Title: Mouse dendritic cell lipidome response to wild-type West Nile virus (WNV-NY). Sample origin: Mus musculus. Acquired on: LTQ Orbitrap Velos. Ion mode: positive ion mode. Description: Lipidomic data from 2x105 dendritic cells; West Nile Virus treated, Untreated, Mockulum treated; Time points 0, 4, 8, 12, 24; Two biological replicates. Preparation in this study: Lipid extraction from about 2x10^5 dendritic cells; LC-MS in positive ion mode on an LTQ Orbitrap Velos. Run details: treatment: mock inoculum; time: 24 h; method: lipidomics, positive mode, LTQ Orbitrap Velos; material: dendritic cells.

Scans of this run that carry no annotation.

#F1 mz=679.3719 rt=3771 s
184.0169 [100]; 185.0274 [11]; 215.0121 [5]; 243.1041 [5]; 271.1081 [6]; 297.1361 [5]; 323.3287 [5]; 335.2176 [5]; 353.1874 [16]; 369.3877 [5]; 408.4314 [6]; 472.3134 [8]; 473.2951 [12]; 479.3729 [5]; 485.5381 [7]; 505.5695 [5]; 535.6379 [9]; 538.9306 [6]; 567.3040 [12]; 589.6240 [5]; 605.7906 [5]; 607.4786 [11]; 620.8329 [6]; 623.3112 [54]; 633.5997 [5]; 660.6888 [16]; 661.5696 [86]; 662.5742 [32]

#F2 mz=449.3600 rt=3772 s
141.1115 [30]; 142.1147 [22]; 143.1053 [6]; 149.0195 [5]; 184.2099 [11]; 289.1181 [14]; 290.1777 [31]; 291.1382 [34]; 294.2553 [4]; 307.2480 [4]; 308.1931 [14]; 309.2366 [14]; 393.3456 [4]; 413.4909 [20]; 430.4389 [11]; 431.4584 [100]; 432.3971 [10]

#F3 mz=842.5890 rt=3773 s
184.0941 [10]; 657.7410 [5]; 701.7155 [9]; 731.3102 [6]; 787.3892 [100]; 807.6996 [8]; 824.1158 [4]; 824.8948 [9]; 825.8040 [10]

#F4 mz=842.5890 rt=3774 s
184.0863 [10]; 657.5211 [5]; 701.5198 [11]; 731.3811 [8]; 783.6366 [6]; 786.7518 [5]; 787.3938 [100]; 807.7844 [5]; 823.8539 [5]; 824.8051 [9]; 825.7462 [13]

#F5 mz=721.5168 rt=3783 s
183.9877 [100]; 184.9792 [23]; 397.2554 [6]; 597.5330 [16]; 703.6102 [8]

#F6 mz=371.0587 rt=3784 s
194.9758 [20]; 259.1318 [8]; 294.9609 [12]; 310.8936 [8]; 328.9735 [100]; 353.0688 [20]; 355.0096 [25]

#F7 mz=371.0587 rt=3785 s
195.0095 [21]; 259.1587 [11]; 294.9439 [12]; 310.9931 [11]; 328.9676 [100]; 353.2011 [21]; 355.0641 [28]

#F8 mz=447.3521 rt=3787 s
99.1339 [18]; 141.0969 [83]; 149.0184 [7]; 287.9731 [5]; 289.1317 [100]; 307.1720 [36]

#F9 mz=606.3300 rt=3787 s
159.0826 [2]; 215.0864 [2]; 223.0547 [9]; 224.0576 [4]; 241.0650 [5]; 271.2089 [4]; 272.2116 [5]; 279.1175 [48]; 280.1210 [34]; 297.1281 [8]; 298.1318 [6]; 335.1805 [7]; 336.1842 [8]; 343.0893 [5]; 344.0940 [4]; 353.1907 [2]; 354.1951 [2]; 361.1017 [4]; 362.1013 [2]; 399.1545 [2]; 400.1568 [3]; 417.1637 [2]; 418.1659 [2]; 493.1977 [3]; 494.1993 [4]; 550.2624 [5]; 606.3260 [100]

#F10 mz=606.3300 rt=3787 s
159.0076 [8]; 215.1200 [9]; 216.1277 [8]; 223.0370 [17]; 224.0861 [5]; 241.0817 [25]; 242.1168 [10]; 243.1776 [7]; 244.1801 [5]; 271.1907 [28]; 272.1925 [39]; 279.0865 [79]; 280.1120 [32]; 297.1402 [27]; 298.1416 [15]; 321.3521 [6]; 335.2144 [80]; 336.2077 [92]; 343.1216 [9]; 353.2220 [12]; 354.2070 [6]; 399.1772 [8]; 437.2313 [11]; 438.1556 [6]; 493.2488 [35]; 494.2479 [34]; 549.2563 [42]; 550.3003 [100]

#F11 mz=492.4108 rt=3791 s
228.1748 [11]; 282.2364 [23]; 447.3160 [100]; 474.4686 [12]

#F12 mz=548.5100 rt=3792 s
264.2072 [7]; 265.2079 [12]; 267.2799 [5]; 281.2864 [12]; 282.2251 [100]; 284.2516 [57]; 306.3248 [6]; 309.3416 [11]; 310.3276 [13]; 419.4516 [6]; 438.4135 [4]; 464.3474 [5]; 475.3126 [72]; 476.3651 [5]; 492.4357 [4]; 493.2477 [6]; 502.4153 [6]; 503.4188 [7]; 530.5613 [74]; 531.5795 [35]; 539.9808 [5]; 548.5159 [55]
